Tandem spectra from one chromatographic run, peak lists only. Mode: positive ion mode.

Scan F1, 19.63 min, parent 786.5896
743.4356 | 7%
727.5200 | 2%
662.5431 | 3%
504.2715 | 2%
367.1913 | 1%
186.0442 | 7%
185.0256 | 23%
184.0563 | 100%

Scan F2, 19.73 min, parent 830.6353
771.5547 | 13%
732.5128 | 3%
647.5609 | 78%
647.4346 | 32%
646.5508 | 9%
593.3969 | 2%
536.4500 | 3%
502.3289 | 4%
446.8801 | 3%
445.2712 | 4%
185.0760 | 9%
184.0731 | 100%
146.9813 | 23%
137.1309 | 2%
120.1417 | 2%
98.0896 | 2%
96.1258 | 2%

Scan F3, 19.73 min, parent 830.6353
812.7332 | 1%
800.6074 | 1%
794.4446 | 3%
787.5221 | 1%
772.5110 | 41%
771.5099 | 100%
770.5310 | 17%
707.4662 | 3%
689.4650 | 2%
647.5588 | 19%
646.7457 | 3%
526.3022 | 1%
504.3152 | 4%
184.0733 | 4%

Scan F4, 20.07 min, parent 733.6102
715.5324 | 6%
714.5741 | 12%
713.9624 | 1%
185.9900 | 3%
185.0333 | 20%
184.0226 | 100%

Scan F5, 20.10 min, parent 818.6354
800.8484 | 1%
760.5674 | 100%
759.5670 | 13%
758.5964 | 3%
552.3804 | 1%
458.1798 | 1%
184.0607 | 20%

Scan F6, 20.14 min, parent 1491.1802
1432.0973 | 1%
944.6378 | 19%
943.6636 | 100%
914.6858 | 2%
884.6770 | 2%
863.6947 | 2%
775.6229 | 2%
774.6345 | 10%
761.6023 | 13%
760.6072 | 91%
745.6786 | 3%
732.6101 | 9%
731.6361 | 57%
713.6003 | 3%

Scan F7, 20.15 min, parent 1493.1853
1433.1498 | 2%
945.6266 | 23%
944.6587 | 100%
943.7327 | 70%
915.6979 | 1%
914.6603 | 2%
885.6116 | 1%
864.7113 | 2%
863.7238 | 1%
776.6328 | 2%
775.6472 | 8%
774.6475 | 7%
762.5890 | 15%
761.6083 | 82%
760.6728 | 70%
746.7197 | 3%
745.6350 | 2%
733.5933 | 10%
732.6354 | 48%
731.6643 | 47%
714.6304 | 2%
713.6356 | 2%

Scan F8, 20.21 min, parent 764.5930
188.0815 | 1%
187.0811 | 9%
186.0774 | 40%
185.0766 | 40%
184.0731 | 100%
127.0041 | 2%
124.9996 | 4%

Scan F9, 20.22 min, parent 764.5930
735.7350 | 1%
636.9568 | 2%
577.6263 | 1%
499.5128 | 1%
478.4525 | 2%
188.0960 | 2%
186.9991 | 11%
186.0321 | 52%
185.0654 | 53%
184.0337 | 100%

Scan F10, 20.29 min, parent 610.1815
489.0551 | 1%
418.9950 | 4%
415.0365 | 10%
400.9844 | 22%
355.0699 | 100%
344.9765 | 4%
341.0175 | 2%
339.0387 | 2%
326.9656 | 6%
299.0616 | 12%
285.0095 | 24%
281.0510 | 31%
268.9783 | 1%
266.9988 | 26%
239.0949 | 8%
225.0432 | 2%
221.0842 | 42%
207.0323 | 2%
167.0551 | 1%
149.0448 | 17%
147.0656 | 10%

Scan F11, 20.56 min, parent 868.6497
811.5618 | 1%
810.6473 | 100%
809.6023 | 14%
808.6629 | 8%
787.5528 | 1%
603.4604 | 1%
584.4831 | 1%
574.5428 | 3%
506.1749 | 1%
505.1053 | 1%
502.3018 | 3%

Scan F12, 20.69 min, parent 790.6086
188.0813 | 1%
187.0811 | 9%
186.0774 | 42%
185.0766 | 41%
184.0731 | 100%
127.0038 | 1%
124.9995 | 3%

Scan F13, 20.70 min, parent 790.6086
528.3986 | 1%
527.4738 | 2%
188.1139 | 2%
187.0676 | 13%
186.0395 | 43%
185.0635 | 49%
184.0258 | 100%

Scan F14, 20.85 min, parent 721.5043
704.7103 | 6%
686.7166 | 5%
685.9214 | 5%
684.5918 | 6%
665.6281 | 4%
664.2193 | 7%
663.5782 | 100%
580.6033 | 7%
579.5284 | 5%
559.5444 | 6%
467.3119 | 7%
450.4913 | 7%
280.3055 | 30%
185.1365 | 14%
184.1262 | 74%

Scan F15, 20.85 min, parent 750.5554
696.2556 | 4%
589.1192 | 4%
565.0725 | 4%
548.5688 | 3%
531.7414 | 4%
434.4409 | 3%
397.6972 | 3%
394.9072 | 4%
376.9733 | 4%
340.3671 | 3%
291.0519 | 4%
289.1960 | 4%
288.0217 | 3%
216.8511 | 4%
186.0779 | 8%
185.0768 | 26%
184.0732 | 100%
169.9389 | 4%
146.9809 | 8%
120.9428 | 4%
96.1035 | 3%

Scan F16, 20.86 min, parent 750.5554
733.6119 | 12%
732.5637 | 40%
707.5497 | 5%
706.4818 | 4%
665.4628 | 6%
664.4512 | 40%
663.4897 | 77%
651.5298 | 5%
627.5453 | 17%
626.4692 | 99%
625.5234 | 55%
610.5536 | 4%
609.5971 | 19%
607.5860 | 6%
605.7042 | 2%
604.6328 | 3%
603.5359 | 6%
510.5096 | 4%
466.5471 | 3%
446.3541 | 2%
393.2690 | 16%
392.2860 | 93%
391.3563 | 11%
390.2350 | 48%
388.2980 | 6%
387.3993 | 39%
365.2847 | 16%
364.2895 | 100%
362.3141 | 3%
361.2700 | 8%
360.2684 | 4%
359.3445 | 28%
266.1903 | 5%
186.1761 | 7%
185.1269 | 31%
184.0286 | 83%

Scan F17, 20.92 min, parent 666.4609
666.4633 | 4%
635.6369 | 1%
633.7191 | 1%
625.2875 | 1%
610.3999 | 32%
609.3968 | 10%
554.3376 | 92%
553.3350 | 59%
552.3326 | 13%
551.3085 | 2%
508.2498 | 1%
498.2746 | 98%
497.2716 | 100%
496.2686 | 32%
495.2596 | 5%
474.2613 | 1%
442.2111 | 10%
441.2088 | 15%
440.2050 | 7%
439.2083 | 2%
438.1607 | 1%
385.1435 | 1%
383.1122 | 1%
327.0540 | 2%

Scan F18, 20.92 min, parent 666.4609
611.0215 | 2%
610.3420 | 100%
609.4108 | 31%
608.4106 | 4%
554.2822 | 15%
553.2924 | 10%
552.3440 | 2%

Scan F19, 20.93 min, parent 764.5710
755.9106 | 8%
746.5977 | 29%
721.8303 | 2%
706.7075 | 2%
705.7543 | 2%
666.5641 | 2%
664.6926 | 2%
663.5291 | 11%
662.4887 | 2%
623.6517 | 13%
609.5017 | 5%
607.4545 | 3%
494.3013 | 1%
479.2408 | 6%
460.3365 | 1%
459.3077 | 1%
452.3649 | 1%
433.8480 | 1%
423.2721 | 1%
406.4520 | 1%
404.2822 | 100%
392.3419 | 1%
387.3051 | 31%
379.8842 | 4%
379.2079 | 6%
378.2650 | 75%
361.2870 | 32%
347.3092 | 1%
343.2292 | 4%
306.9742 | 1%
280.2433 | 4%
185.2227 | 2%
184.1593 | 5%
167.1703 | 1%

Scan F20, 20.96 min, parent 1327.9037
1279.8601 | 2%
992.5579 | 2%
665.6286 | 38%
664.5559 | 100%
663.7445 | 31%
609.4730 | 17%
608.3102 | 25%
607.5430 | 10%
552.3537 | 7%
551.2666 | 1%
497.2336 | 2%
496.3436 | 23%
495.3716 | 20%
440.0860 | 3%
439.1855 | 2%
383.1970 | 6%
328.3150 | 3%

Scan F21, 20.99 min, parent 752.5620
734.5031 | 15%
733.6817 | 4%
726.5840 | 2%
725.5837 | 3%
723.0017 | 2%
709.5368 | 2%
708.6054 | 4%
693.5067 | 1%
692.4718 | 2%
665.3997 | 2%
664.5279 | 5%
663.4036 | 4%
628.5890 | 2%
627.5619 | 4%
626.5470 | 1%
625.7792 | 1%
612.3160 | 2%
611.4861 | 100%
486.2338 | 1%
418.3557 | 3%
416.2580 | 2%
392.3098 | 9%
391.3533 | 6%
390.2430 | 75%
389.3911 | 7%
364.2451 | 10%
363.2810 | 18%
187.1091 | 1%
184.0836 | 5%
167.1573 | 1%

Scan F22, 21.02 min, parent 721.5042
677.4913 | 12%
663.3958 | 45%
597.5287 | 5%
483.3887 | 5%
481.2916 | 8%
480.2493 | 4%
187.2189 | 2%
186.2273 | 2%
185.0519 | 46%
184.1916 | 100%

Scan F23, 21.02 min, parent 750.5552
732.4708 | 10%
721.6838 | 9%
707.5145 | 11%
706.6512 | 14%
674.6664 | 5%
665.2838 | 4%
664.4194 | 29%
663.4486 | 71%
626.4724 | 21%
625.6895 | 21%
609.5522 | 20%
608.5688 | 10%
607.6403 | 9%
604.8537 | 10%
603.5888 | 11%
520.6166 | 2%
512.1982 | 5%
496.2501 | 3%
484.3547 | 2%
465.4459 | 10%
418.1965 | 2%
392.4183 | 16%
390.3001 | 100%
364.1995 | 10%
361.1831 | 4%
187.0534 | 2%
186.1904 | 7%
185.1247 | 5%
184.0669 | 44%

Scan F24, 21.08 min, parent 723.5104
689.9769 | 2%
681.7462 | 1%
665.4818 | 1%
657.4774 | 1%
637.8682 | 1%
625.5059 | 2%
603.5316 | 5%
573.7982 | 1%
567.0619 | 1%
561.1476 | 2%
495.2431 | 2%
365.4387 | 1%
267.9935 | 1%
252.8954 | 1%
245.0841 | 1%
186.0771 | 14%
185.0764 | 26%
184.0730 | 100%
144.0401 | 1%
124.9990 | 1%
119.9385 | 1%
94.8577 | 1%

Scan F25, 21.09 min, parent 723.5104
706.6727 | 12%
705.5226 | 7%
694.5322 | 1%
667.4539 | 2%
665.5807 | 1%
664.5580 | 17%
663.4421 | 19%
625.5086 | 100%
608.2778 | 2%
603.5656 | 11%
599.6803 | 4%
598.6101 | 2%
582.6787 | 1%
538.5875 | 1%
292.3578 | 2%
291.2255 | 1%
186.0749 | 10%
184.9990 | 25%
184.0375 | 88%

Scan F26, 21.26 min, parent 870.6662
783.2140 | 5%
655.0034 | 5%
464.8680 | 6%
400.7463 | 5%
307.2635 | 7%
306.0382 | 5%
243.2041 | 5%
237.8148 | 5%
184.0731 | 100%
152.1091 | 5%
130.9867 | 4%
116.0928 | 5%

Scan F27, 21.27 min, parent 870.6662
852.7616 | 1%
838.5847 | 1%
835.7401 | 1%
834.6481 | 3%
824.7303 | 2%
812.6310 | 100%
811.6456 | 9%
810.6949 | 2%
687.4269 | 1%
574.5251 | 2%
490.3899 | 2%

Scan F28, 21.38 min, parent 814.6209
796.6365 | 9%
771.4434 | 17%
755.5592 | 2%
673.4990 | 3%
546.3115 | 2%
530.2951 | 1%
526.4587 | 1%
525.6310 | 1%
524.2897 | 1%
367.1313 | 7%
186.0350 | 7%
185.0153 | 22%
184.0128 | 100%

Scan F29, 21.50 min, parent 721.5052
662.4825 | 4%
418.8152 | 2%
383.3885 | 2%
346.2056 | 2%
345.6994 | 2%
323.8336 | 2%
263.3292 | 1%
189.9464 | 2%
185.0762 | 12%
184.0730 | 100%

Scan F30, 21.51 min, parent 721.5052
711.9447 | 2%
703.7588 | 10%
686.2960 | 2%
685.2797 | 1%
683.2382 | 1%
663.5562 | 4%
662.5860 | 25%
661.3634 | 2%
660.3800 | 2%
639.6953 | 1%
629.5984 | 3%
622.6335 | 2%
605.7735 | 2%
597.6985 | 11%
587.9546 | 2%
580.7028 | 4%
579.5952 | 3%
575.5248 | 1%
555.7879 | 1%
552.5114 | 2%
549.6257 | 1%
537.3702 | 2%
515.2524 | 2%
493.4239 | 2%
483.2926 | 3%
469.3333 | 3%
451.4166 | 2%
442.3953 | 2%
438.3738 | 1%
405.2840 | 3%
327.1445 | 1%
288.2109 | 3%
283.3521 | 2%
263.2646 | 2%
185.0938 | 13%
184.0543 | 100%

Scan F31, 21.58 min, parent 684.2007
489.0563 | 1%
475.0029 | 5%
429.0880 | 22%
418.9941 | 2%
415.0363 | 2%
400.9843 | 14%
359.0281 | 41%
355.0698 | 48%
341.0173 | 100%
339.2893 | 2%
326.9660 | 1%
324.9863 | 3%
299.0614 | 7%
295.1023 | 2%
292.2997 | 1%
285.0094 | 12%
281.0508 | 18%
266.9987 | 13%
266.2841 | 10%
239.0947 | 7%
225.0428 | 17%
223.0636 | 5%
221.0841 | 40%
209.0114 | 1%
207.0322 | 12%
167.0550 | 1%
149.0447 | 20%
147.0655 | 13%

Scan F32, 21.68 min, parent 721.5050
700.8274 | 4%
634.6149 | 3%
598.5635 | 5%
541.7670 | 3%
537.7614 | 3%
446.9677 | 4%
326.3105 | 4%
314.8283 | 4%
275.9406 | 3%
244.0946 | 3%
185.0760 | 9%
184.0731 | 100%
164.8989 | 4%

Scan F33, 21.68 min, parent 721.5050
704.4471 | 14%
703.5788 | 19%
694.1263 | 3%
691.8815 | 4%
689.1920 | 4%
686.4487 | 3%
677.5137 | 3%
664.6538 | 4%
663.6656 | 6%
661.6946 | 9%
645.1768 | 4%
633.4775 | 6%
616.8000 | 3%
614.4294 | 9%
608.1347 | 6%
603.3294 | 3%
602.5347 | 3%
597.1657 | 13%
595.5612 | 7%
580.5392 | 19%
578.6937 | 5%
575.7202 | 15%
553.5968 | 5%
550.7814 | 3%
501.2509 | 5%
478.3979 | 5%
467.2960 | 3%
465.4493 | 3%
445.9518 | 5%
439.3912 | 5%
433.3557 | 3%
357.3861 | 3%
327.0993 | 4%
307.2271 | 4%
185.0018 | 7%
184.0292 | 100%

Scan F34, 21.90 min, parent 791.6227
187.0810 | 3%
186.0775 | 23%
185.0767 | 33%
184.0733 | 100%
124.9997 | 3%

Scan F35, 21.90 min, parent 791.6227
762.0747 | 5%
760.7985 | 1%
732.7173 | 3%
527.3328 | 2%
526.4785 | 1%
187.1602 | 3%
186.0347 | 24%
185.0451 | 37%
184.0185 | 100%

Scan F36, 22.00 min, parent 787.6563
769.6319 | 25%
186.0694 | 9%
185.0092 | 28%
184.0725 | 100%

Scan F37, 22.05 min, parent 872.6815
865.2028 | 2%
794.2510 | 2%
641.0153 | 2%
600.2977 | 2%
577.4882 | 2%
366.0083 | 2%
340.3738 | 2%
309.2783 | 12%
280.2140 | 2%
184.0731 | 100%
146.9805 | 2%
107.8683 | 2%

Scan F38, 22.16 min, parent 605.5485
605.5450 | 95%
587.5862 | 9%
586.5568 | 22%
549.5659 | 5%
531.5137 | 17%
530.8741 | 2%
461.3665 | 2%
433.3445 | 1%
419.4555 | 2%
405.3726 | 4%
341.3256 | 2%
325.2521 | 3%
323.3844 | 4%
321.2953 | 16%
303.2537 | 2%
285.2164 | 2%
267.2198 | 36%
265.2116 | 100%
263.1910 | 2%
249.1724 | 8%
247.1978 | 21%
237.2744 | 1%
209.2213 | 2%
193.1685 | 2%
179.1446 | 3%
177.1686 | 1%
173.1790 | 1%
167.1104 | 2%
165.1055 | 6%
163.1063 | 4%
153.0690 | 3%
151.1401 | 8%
149.1642 | 6%
139.0865 | 1%
137.0888 | 5%
135.1438 | 10%

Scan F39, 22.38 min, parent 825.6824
807.6435 | 19%
796.3794 | 2%
795.3630 | 2%
766.5353 | 10%
765.5662 | 14%
764.7507 | 2%
642.5135 | 1%
641.6254 | 1%
185.0317 | 3%
184.0255 | 100%

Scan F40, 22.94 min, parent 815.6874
797.6424 | 14%
796.6448 | 18%
186.0220 | 4%
184.9713 | 19%
184.0510 | 100%

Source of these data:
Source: Homo sapiens
Sample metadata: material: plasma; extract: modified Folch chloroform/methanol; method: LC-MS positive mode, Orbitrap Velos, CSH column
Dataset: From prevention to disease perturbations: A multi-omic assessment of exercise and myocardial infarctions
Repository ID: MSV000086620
